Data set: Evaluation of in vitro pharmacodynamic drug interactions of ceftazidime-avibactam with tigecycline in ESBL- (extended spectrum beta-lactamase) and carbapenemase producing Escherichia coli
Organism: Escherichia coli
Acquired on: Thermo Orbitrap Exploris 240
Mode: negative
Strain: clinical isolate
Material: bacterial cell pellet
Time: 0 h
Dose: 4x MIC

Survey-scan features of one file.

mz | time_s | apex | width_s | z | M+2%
412.380 | 41 | 2.0e5 | 4 | - | -
549.525 | 41 | 1.8e5 | 6 | - | -
706.601 | 41 | 1.8e5 | 2 | - | -
511.448 | 41 | 1.7e5 | 4 | - | -
513.489 | 41 | 1.6e5 | 4 | - | -
591.572 | 41 | 1.6e5 | 3 | - | -
166.041 | 41 | 1.6e5 | 4 | - | -
471.406 | 41 | 1.6e5 | 2 | - | -
479.484 | 41 | 1.5e5 | 5 | - | -
521.531 | 41 | 1.5e5 | 3 | - | -
505.500 | 41 | 1.4e5 | 2 | - | -
543.464 | 41 | 1.4e5 | 2 | - | -
483.442 | 41 | 1.3e5 | 2 | - | -
384.349 | 41 | 1.2e5 | 2 | - | -
469.427 | 41 | 1.2e5 | 2 | - | -
527.505 | 41 | 1.1e5 | 2 | - | -
209.155 | 41 | 1.1e5 | 4 | - | -
451.452 | 42 | 2.1e6 | 4 | 1 | 6
423.421 | 42 | 1.4e6 | 6 | 1 | -
449.437 | 42 | 1.4e6 | 5 | 1 | -
396.219 | 42 | 6.3e5 | 5 | 1 | -
310.275 | 42 | 6.2e5 | 4 | - | -
549.562 | 42 | 5.2e5 | 4 | - | -
575.577 | 42 | 4.6e5 | 4 | 1 | -
428.375 | 42 | 4.5e5 | 6 | - | -
396.349 | 42 | 3.8e5 | 4 | - | -
401.328 | 42 | 3.4e5 | 7 | - | -
619.640 | 42 | 3.2e5 | 6 | - | -
591.609 | 42 | 3.1e5 | 4 | 1 | -
485.421 | 42 | 2.9e5 | 4 | - | -
443.375 | 42 | 2.9e5 | 6 | - | -
437.437 | 42 | 2.7e5 | 4 | - | -
399.349 | 42 | 2.5e5 | 4 | - | -
401.364 | 42 | 2.1e5 | 5 | - | -
426.360 | 42 | 2.1e5 | 6 | - | -
399.312 | 42 | 2.1e5 | 3 | - | -
441.359 | 42 | 1.7e5 | 4 | - | -
343.322 | 42 | 1.6e5 | 4 | - | -
617.624 | 42 | 1.6e5 | 4 | - | -
457.354 | 42 | 1.5e5 | 3 | - | -
441.395 | 42 | 1.4e5 | 4 | - | -
400.344 | 42 | 1.4e5 | 3 | - | -
313.286 | 42 | 1.4e5 | 3 | - | -
501.417 | 42 | 1.4e5 | 3 | - | -
459.406 | 42 | 1.3e5 | 3 | - | -
513.453 | 42 | 1.2e5 | 2 | - | -
443.339 | 42 | 1.2e5 | 2 | - | -
501.453 | 42 | 1.1e5 | 2 | - | -
455.375 | 42 | 1.1e5 | 3 | - | -
351.327 | 43 | 7.4e5 | 6 | - | -
233.191 | 43 | 6.2e5 | 6 | - | -
406.236 | 43 | 5.7e5 | 5 | 1 | -
415.307 | 43 | 4.6e5 | 5 | - | -
395.390 | 43 | 4.4e5 | 5 | - | -
403.235 | 43 | 4.2e5 | 8 | - | -
410.328 | 43 | 4.1e5 | 4 | - | -
372.313 | 43 | 3.7e5 | 6 | - | -
386.328 | 43 | 2.8e5 | 4 | - | -
442.391 | 43 | 2.1e5 | 3 | - | -
429.342 | 43 | 2.1e5 | 3 | - | -
459.370 | 43 | 1.9e5 | 3 | - | -
417.359 | 43 | 1.9e5 | 4 | - | -
429.395 | 43 | 1.8e5 | 4 | - | -
445.354 | 43 | 1.7e5 | 4 | - | -
427.343 | 43 | 1.5e5 | 4 | - | -
424.388 | 43 | 1.5e5 | 4 | - | -
370.297 | 43 | 1.4e5 | 2 | - | -
413.292 | 43 | 1.3e5 | 4 | - | -
445.390 | 43 | 1.2e5 | 3 | - | -
381.374 | 43 | 2.0e6 | 6 | 1 | -
420.251 | 43 | 1.4e6 | 6 | 1 | -
419.230 | 43 | 1.2e6 | 6 | - | -
353.343 | 43 | 8.8e5 | 6 | 1 | -
412.344 | 43 | 8.4e5 | 5 | 1 | -
317.140 | 43 | 7.9e5 | 5 | 1 | -
417.323 | 43 | 6.3e5 | 5 | - | -
349.242 | 43 | 5.9e5 | 6 | - | -
247.171 | 43 | 5.8e5 | 5 | - | -
389.292 | 43 | 5.4e5 | 7 | 1 | -
453.395 | 43 | 5.1e5 | 7 | 1 | -
379.359 | 43 | 4.4e5 | 4 | 1 | -
437.241 | 43 | 4.3e5 | 8 | - | -
408.215 | 43 | 4.2e5 | 6 | - | -
281.213 | 43 | 3.7e5 | 8 | - | -
275.165 | 43 | 3.6e5 | 11 | - | -
320.162 | 43 | 3.5e5 | 4 | - | -
465.432 | 43 | 3.2e5 | 5 | - | -
435.315 | 43 | 2.9e5 | 4 | - | -
453.236 | 43 | 2.8e5 | 6 | - | -
347.227 | 43 | 2.3e5 | 5 | - | -
387.312 | 43 | 2.1e5 | 4 | - | -
384.313 | 43 | 2.1e5 | 7 | - | -
273.150 | 43 | 1.8e5 | 2 | - | -
358.297 | 43 | 1.7e5 | 3 | - | -
479.447 | 43 | 1.4e5 | 3 | - | -
700.564 | 43 | 1.4e5 | 3 | - | -
426.323 | 43 | 1.3e5 | 2 | - | -
429.323 | 43 | 1.0e5 | 3 | - | -
221.155 | 44 | 9.5e5 | 6 | - | -
321.211 | 44 | 9.1e5 | 5 | - | -
